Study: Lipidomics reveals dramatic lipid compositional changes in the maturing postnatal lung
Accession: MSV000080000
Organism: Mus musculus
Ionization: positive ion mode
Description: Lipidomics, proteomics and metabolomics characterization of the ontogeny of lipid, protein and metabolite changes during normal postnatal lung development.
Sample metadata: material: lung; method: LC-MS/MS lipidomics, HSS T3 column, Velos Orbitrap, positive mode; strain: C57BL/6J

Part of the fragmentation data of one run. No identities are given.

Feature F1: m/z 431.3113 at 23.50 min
241.2036 | 7; 255.1182 | 6; 309.2259 | 5; 311.1764 | 10; 321.1102 | 32; 339.2298 | 100; 357.2916 | 6; 370.3336 | 6; 371.2354 | 21; 413.2655 | 37

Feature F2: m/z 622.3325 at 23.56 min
184.0173 | 37; 459.2832 | 7; 503.2863 | 11; 506.3453 | 14; 562.2987 | 100; 563.2676 | 24; 604.1910 | 5

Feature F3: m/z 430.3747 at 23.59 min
268.2431 | 11; 269.2128 | 8; 318.9539 | 7; 321.0059 | 27; 339.2498 | 39; 342.0591 | 10; 369.2613 | 8; 370.3075 | 71; 371.2799 | 100; 413.2607 | 17

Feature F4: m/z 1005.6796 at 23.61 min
482.3300 | 36; 506.2856 | 5; 524.4573 | 100; 525.9315 | 7; 759.7148 | 6; 847.4182 | 7; 939.9976 | 5; 962.3975 | 5; 987.5919 | 10; 1005.6755 | 5

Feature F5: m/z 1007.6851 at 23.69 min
465.3294 | 13; 482.4741 | 12; 524.4000 | 13; 525.4140 | 15; 526.3931 | 100; 588.3093 | 12; 885.5629 | 7; 946.5441 | 78; 947.2191 | 9; 988.4269 | 10

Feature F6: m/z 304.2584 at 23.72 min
241.1396 | 31; 244.1587 | 30; 246.1862 | 21; 262.2061 | 53; 267.8372 | 18; 273.8671 | 43; 274.7043 | 22; 286.1581 | 63; 287.1892 | 100; 295.2946 | 37

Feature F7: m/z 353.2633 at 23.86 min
109.1433 | 10; 123.0788 | 9; 165.1319 | 9; 193.0976 | 7; 279.1220 | 14; 293.1777 | 17; 295.0949 | 60; 317.2378 | 12; 335.1648 | 100; 336.2127 | 29

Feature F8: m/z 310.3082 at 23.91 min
152.1218 | 6; 213.1008 | 100; 250.1590 | 20; 251.1890 | 7; 252.1530 | 8; 253.2437 | 10; 265.1804 | 6; 268.0748 | 7; 292.2785 | 27; 293.1858 | 22

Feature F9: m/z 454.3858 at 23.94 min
255.2448 | 14; 269.1962 | 13; 283.0681 | 15; 293.2564 | 19; 297.1790 | 14; 311.2776 | 13; 325.2808 | 11; 395.3011 | 62; 436.3318 | 29; 454.3832 | 100

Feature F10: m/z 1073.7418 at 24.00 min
506.3442 | 14; 524.3589 | 83; 532.3833 | 16; 538.4609 | 5; 550.3469 | 100; 564.4680 | 8; 627.4312 | 25; 653.4127 | 28

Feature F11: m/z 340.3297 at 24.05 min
95.1219 | 18; 97.1155 | 14; 109.1192 | 11; 267.2402 | 28; 280.1558 | 100; 281.1575 | 26; 285.2116 | 25; 298.1832 | 13; 322.2816 | 42; 323.2793 | 25

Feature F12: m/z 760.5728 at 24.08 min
184.0290 | 79; 504.2772 | 100; 504.9872 | 4; 619.4644 | 6; 699.4895 | 33

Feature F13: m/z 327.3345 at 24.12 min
152.0703 | 9; 237.1279 | 10; 250.9128 | 93; 252.0517 | 7; 253.2791 | 9; 267.1897 | 30; 291.2799 | 15; 295.2133 | 13; 309.2178 | 100; 310.2861 | 27

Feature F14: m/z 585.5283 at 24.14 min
329.2386 | 10; 527.3752 | 7; 539.3563 | 13; 540.2557 | 100; 567.4742 | 13; 568.4017 | 11

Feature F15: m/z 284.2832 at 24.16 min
247.2358 | 6; 248.1858 | 11; 249.2178 | 54; 266.1959 | 19; 267.2038 | 100; 267.9214 | 4

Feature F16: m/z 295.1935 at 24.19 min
123.0321 | 8; 149.1284 | 8; 165.1332 | 8; 235.2900 | 12; 237.1431 | 15; 238.2963 | 14; 259.1621 | 11; 263.2571 | 22; 277.1970 | 100; 278.1609 | 20

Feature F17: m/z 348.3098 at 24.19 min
95.0852 | 100; 100.8907 | 44; 236.1637 | 44; 239.1808 | 50; 246.2253 | 43

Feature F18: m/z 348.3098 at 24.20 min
107.0847 | 22; 151.0094 | 14; 259.2487 | 10; 284.3276 | 14; 285.2204 | 16; 288.1601 | 18; 303.3152 | 36; 313.2460 | 25; 330.2625 | 46; 331.1682 | 100

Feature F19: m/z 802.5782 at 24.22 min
183.9515 | 77; 603.6821 | 27; 617.5059 | 28; 741.3816 | 21; 742.4655 | 21; 743.5115 | 100; 744.5081 | 17; 782.6219 | 22; 784.4507 | 71; 785.5330 | 38

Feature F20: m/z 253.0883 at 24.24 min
138.0838 | 28; 178.1450 | 13; 193.1505 | 7; 195.0824 | 6; 196.1181 | 58; 210.9785 | 16; 217.1909 | 13; 221.1698 | 5; 235.1705 | 100; 236.1242 | 37

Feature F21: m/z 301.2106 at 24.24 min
95.0850 | 1; 109.1003 | 2; 240.2306 | 10; 244.1792 | 26; 244.2601 | 2; 245.1864 | 2; 258.9951 | 2; 283.2625 | 2; 284.2645 | 33; 301.2096 | 100

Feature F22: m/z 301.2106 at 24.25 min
240.1847 | 7; 241.0878 | 6; 244.1426 | 24; 283.1926 | 23; 284.2726 | 100

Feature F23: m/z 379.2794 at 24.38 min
269.2389 | 10; 287.1993 | 42; 305.2043 | 25; 319.1844 | 13; 321.1978 | 6; 323.2777 | 10; 336.4153 | 7; 361.2004 | 58; 362.1747 | 7; 379.2765 | 100

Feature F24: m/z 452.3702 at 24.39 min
258.2670 | 19; 378.2880 | 51; 379.2624 | 17; 389.2044 | 12; 393.2637 | 51; 407.2700 | 21; 417.2150 | 14; 434.3364 | 100; 435.3919 | 45; 443.0251 | 35

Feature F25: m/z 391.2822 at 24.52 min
71.0825 | 14; 113.1261 | 30; 148.9574 | 100; 167.0109 | 22; 261.0713 | 19; 279.0762 | 95; 298.1826 | 7; 299.2791 | 7; 317.3867 | 10; 373.2867 | 15

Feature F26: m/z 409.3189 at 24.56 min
218.2305 | 7; 297.2009 | 8; 298.3279 | 6; 299.2370 | 24; 315.2440 | 24; 316.2482 | 24; 317.2670 | 100; 325.1676 | 9; 335.3200 | 11; 391.2829 | 81

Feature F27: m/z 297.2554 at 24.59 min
171.1739 | 17; 185.0848 | 38; 199.0926 | 21; 213.1440 | 29; 215.1075 | 30; 227.1651 | 17; 241.0409 | 18; 255.2271 | 13; 265.2382 | 19; 279.2213 | 100

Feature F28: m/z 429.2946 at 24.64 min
170.8085 | 2; 177.9162 | 3; 218.2292 | 2; 273.8722 | 3; 311.2909 | 3; 360.0240 | 5; 370.3016 | 10; 370.7453 | 3; 371.3054 | 11; 429.2948 | 100

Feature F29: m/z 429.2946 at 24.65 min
311.2696 | 16; 318.9669 | 42; 320.8585 | 100; 341.0066 | 23; 341.9731 | 39; 343.0791 | 18; 370.3443 | 65; 371.3940 | 25; 412.2326 | 21; 413.3140 | 16

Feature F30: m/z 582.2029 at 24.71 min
223.0106 | 5; 355.0948 | 7; 371.0566 | 100; 519.1503 | 10; 526.1945 | 10; 537.4367 | 4; 564.3397 | 9
